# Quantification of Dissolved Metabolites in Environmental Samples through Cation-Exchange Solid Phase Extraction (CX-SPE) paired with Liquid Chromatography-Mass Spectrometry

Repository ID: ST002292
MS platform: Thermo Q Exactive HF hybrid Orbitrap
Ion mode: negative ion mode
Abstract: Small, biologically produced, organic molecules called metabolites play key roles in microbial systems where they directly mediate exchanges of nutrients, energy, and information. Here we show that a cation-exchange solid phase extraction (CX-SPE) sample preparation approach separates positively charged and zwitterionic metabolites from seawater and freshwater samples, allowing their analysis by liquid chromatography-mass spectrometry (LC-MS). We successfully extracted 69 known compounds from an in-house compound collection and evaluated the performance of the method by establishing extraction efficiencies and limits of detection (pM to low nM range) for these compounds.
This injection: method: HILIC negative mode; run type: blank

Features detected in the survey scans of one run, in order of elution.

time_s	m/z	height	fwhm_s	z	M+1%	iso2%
135	201.077	1.3e5	19	-	-	-
135	153.031	1.3e5	7	-	-	-
135	185.045	1.2e5	11	-	-	-
135	199.051	1.2e5	6	-	-	-
135	83.049	1.1e5	5	-	-	-
135	125.060	1.1e5	5	-	-	-
135	203.093	1.1e5	8	-	-	-
135	264.088	1.1e5	6	-	-	-
135	184.007	9.9e4	57	-	-	-
135	181.025	9.7e4	4	-	-	-
135	141.055	9.6e4	7	-	-	-
135	217.108	9.6e4	7	-	-	-
135	213.030	9.4e4	5	-	-	-
135	217.017	9.4e4	5	-	-	-
135	111.044	9.3e4	7	-	-	-
135	180.030	8.3e4	4	-	-	-
135	175.097	8.2e4	4	-	-	-
135	197.082	7.6e4	5	-	-	-
135	211.051	7.4e4	5	-	-	-
135	242.049	7.3e4	7	-	-	-
135	220.098	6.9e4	5	-	-	-
135	106.980	6.5e4	9	-	-	-
135	185.118	6.3e4	5	-	-	-
135	168.066	6.0e4	7	-	-	-
135	126.055	5.9e4	5	-	-	-
135	186.055	5.6e4	4	-	-	-
135	118.029	4.9e4	9	-	-	-
135	61.005	4.8e4	15	-	-	-
135	194.082	4.5e4	6	-	-	-
135	208.061	4.2e4	10	-	-	-
135	181.062	4.2e4	15	-	-	-
136	192.066	2.5e5	4	-	-	-
136	312.171	2.1e5	7	-	-	-
136	143.034	1.3e5	20	-	-	-
136	99.044	1.3e5	6	-	-	-
136	119.024	1.2e5	12	-	-	-
136	240.030	1.1e5	8	-	-	-
136	420.171	7.4e4	20	-	-	-
136	179.071	7.4e4	6	-	-	-
136	171.029	6.5e4	10	-	-	-
136	162.019	6.1e4	4	-	-	-
136	227.225	5.9e4	22	-	-	-
136	231.088	4.8e4	9	-	-	-
136	103.039	4.4e4	12	-	-	-
136	179.057	4.2e4	12	-	-	-
137	186.113	2.8e5	6	-	-	-
137	140.071	1.1e5	50	-	-	-
137	313.176	7.9e4	6	-	-	-
138	188.035	2.3e5	7	-	-	-
139	201.051	1.4e5	13	-	-	-
139	108.019	1.4e5	8	-	-	-
139	183.067	1.0e5	11	-	-	-
139	127.050	7.3e4	44	-	-	-
139	191.093	7.3e4	17	-	-	-
139	174.954	6.0e4	33	-	-	-
139	88.987	5.3e4	15	-	-	-
139	243.100	4.4e4	7	-	-	-
139	201.089	3.9e4	9	-	-	-
140	167.053	1.5e5	10	-	-	-
140	102.055	9.9e4	22	-	-	-
140	227.129	8.2e4	9	-	-	-
140	184.109	7.7e4	54	-	-	-
140	204.089	5.9e4	20	-	-	-
140	178.054	4.9e4	26	-	-	-
141	194.906	1.0e5	30	-	-	-
141	156.066	9.1e4	27	-	-	-
141	61.017	8.0e4	10	-	-	-
141	436.165	4.0e4	12	-	-	-
142	133.991	7.7e4	12	-	-	-
142	155.946	4.0e4	7	-	-	-
143	114.935	2.0e5	5	-	-	-
145	245.020	4.8e4	27	-	-	-
146	238.072	1.9e5	8	-	-	-
146	185.986	5.4e4	27	-	-	-
146	117.928	4.0e4	33	-	-	-
146	167.053	1.2e5	8	-	-	-
146	183.004	8.1e4	15	-	-	-
147	156.996	1.9e5	23	-	-	-
148	126.904	5.1e4	30	-	-	-
148	182.046	4.4e4	10	-	-	-
148	178.062	4.1e4	20	-	-	-
149	131.035	3.1e5	4	-	-	-
149	159.067	2.8e5	9	-	-	-
149	147.067	2.6e5	8	-	-	-
149	186.078	2.4e5	4	-	-	-
149	90.009	2.4e5	7	-	-	-
149	122.035	2.2e5	5	-	-	-
149	107.024	2.0e5	5	-	-	-
149	135.067	1.9e5	4	-	-	-
149	175.062	1.9e5	5	-	-	-
149	177.078	1.8e5	5	-	-	-
149	172.062	1.7e5	4	-	-	-
149	96.056	1.7e5	10	-	-	-
149	93.008	1.7e5	5	-	-	-
149	108.056	1.7e5	5	-	-	-
149	144.056	1.5e5	5	-	-	-
149	116.024	1.4e5	5	-	-	-
149	162.078	1.4e5	9	-	-	-
149	198.078	1.3e5	4	-	-	-
149	89.013	1.2e5	5	-	-	-
149	134.071	1.2e5	5	-	-	-
149	160.051	1.2e5	7	-	-	-
149	121.040	1.2e5	4	-	-	-
149	202.073	1.1e5	8	-	-	-
149	161.046	1.1e5	5	-	-	-
149	190.073	9.6e4	8	-	-	-
149	174.078	9.4e4	8	-	-	-
149	216.089	9.1e4	13	-	-	-
149	156.056	7.6e4	9	-	-	-
149	134.059	6.0e4	22	-	-	-
149	142.040	6.0e4	7	-	-	-
149	133.059	5.5e4	10	-	-	-
149	227.220	5.0e4	20	-	-	-
149	147.030	4.8e4	9	-	-	-
149	101.035	4.7e4	56	-	-	-
149	191.057	4.4e4	23	-	-	-
149	241.085	4.3e4	16	-	-	-
149	201.089	4.0e4	6	-	-	-
150	66.009	2.9e5	6	-	-	-
150	108.019	1.8e5	4	-	-	-
150	149.046	1.7e5	5	-	-	-
150	69.008	1.6e5	7	-	-	-
150	76.987	1.1e5	6	-	-	-
150	225.089	1.0e5	9	-	-	-
150	165.077	9.0e4	8	-	-	-
150	79.029	8.4e4	9	-	-	-
150	76.003	7.0e4	17	-	-	-
150	109.051	6.9e4	9	-	-	-
150	188.057	6.6e4	8	-	-	-
150	199.062	6.6e4	8	-	-	-
150	188.093	6.3e4	10	-	-	-
150	164.082	6.2e4	9	-	-	-
150	164.046	6.0e4	40	-	-	-
150	139.050	6.0e4	18	-	-	-
150	95.060	5.9e4	21	-	-	-
150	174.067	5.9e4	11	-	-	-
150	211.074	5.6e4	18	-	-	-
150	176.082	5.5e4	8	-	-	-
150	84.027	5.4e4	28	-	-	-
150	140.046	5.2e4	21	-	-	-
150	135.030	5.2e4	10	-	-	-
150	123.019	5.2e4	24	-	-	-
150	94.004	5.0e4	11	-	-	-
150	93.045	4.9e4	29	-	-	-
150	149.083	4.2e4	18	-	-	-
150	187.073	4.0e4	6	-	-	-
151	167.053	1.2e5	21	-	-	-
151	160.062	8.1e4	9	-	-	-
151	210.932	6.8e4	18	-	-	-
151	235.954	6.3e4	28	-	-	-
151	421.170	5.0e4	56	-	-	-
151	221.154	4.8e4	37	-	-	-
152	114.935	2.8e5	10	-	-	-
152	312.012	8.1e4	47	-	-	-
153	162.959	6.9e4	67	-	-	-
153	131.061	3.9e4	9	-	-	-
154	146.035	8.9e4	18	-	-	-
154	137.046	4.3e4	14	-	-	-
155	154.947	2.7e5	33	-	-	-
155	170.060	1.2e5	30	-	-	-
155	241.218	4.1e4	16	-	-	-
156	208.934	1.5e5	30	-	-	-
157	61.002	2.2e5	4	-	-	-
157	232.925	8.8e4	22	-	-	-
157	154.998	4.3e4	5	-	-	-
158	88.039	5.1e4	21	-	-	-
158	96.969	5.1e4	47	-	-	-
158	116.958	3.9e4	19	-	-	-
159	172.062	1.7e5	10	-	-	-
159	191.093	8.5e4	19	-	-	-
159	132.074	8.1e4	10	-	-	-
159	187.073	6.5e4	8	-	-	-
159	212.132	6.4e4	27	-	-	-
159	218.105	6.0e4	7	-	-	-
159	61.004	5.5e4	10	-	-	-
159	197.083	5.0e4	16	-	-	-
159	212.016	5.0e4	8	-	-	-
159	155.035	4.9e4	13	-	-	-
159	146.046	4.8e4	18	-	-	-
159	85.065	4.5e4	14	-	-	-
159	147.019	4.4e4	37	-	-	-
159	155.946	3.9e4	13	-	-	-
160	123.901	9.2e4	22	-	-	-
160	146.965	7.8e4	25	-	-	-
160	99.055	5.0e4	47	-	-	-
160	227.057	4.3e4	38	-	-	-
162	201.089	4.9e4	8	-	-	-
163	90.009	1.9e5	10	-	-	-
163	144.045	1.5e5	13	-	-	-
163	199.073	7.0e4	9	-	-	-
163	158.046	6.5e4	13	-	-	-
163	228.089	5.8e4	10	-	-	-
163	200.057	4.5e4	7	-	-	-
163	237.089	4.2e4	12	-	-	-
163	124.051	2.4e5	21	-	-	-
163	286.912	7.1e4	14	-	-	-
164	113.060	7.7e4	23	-	-	-
164	153.030	6.3e4	30	-	-	-
164	84.044	4.4e4	25	-	-	-
165	173.957	8.3e4	32	-	-	-
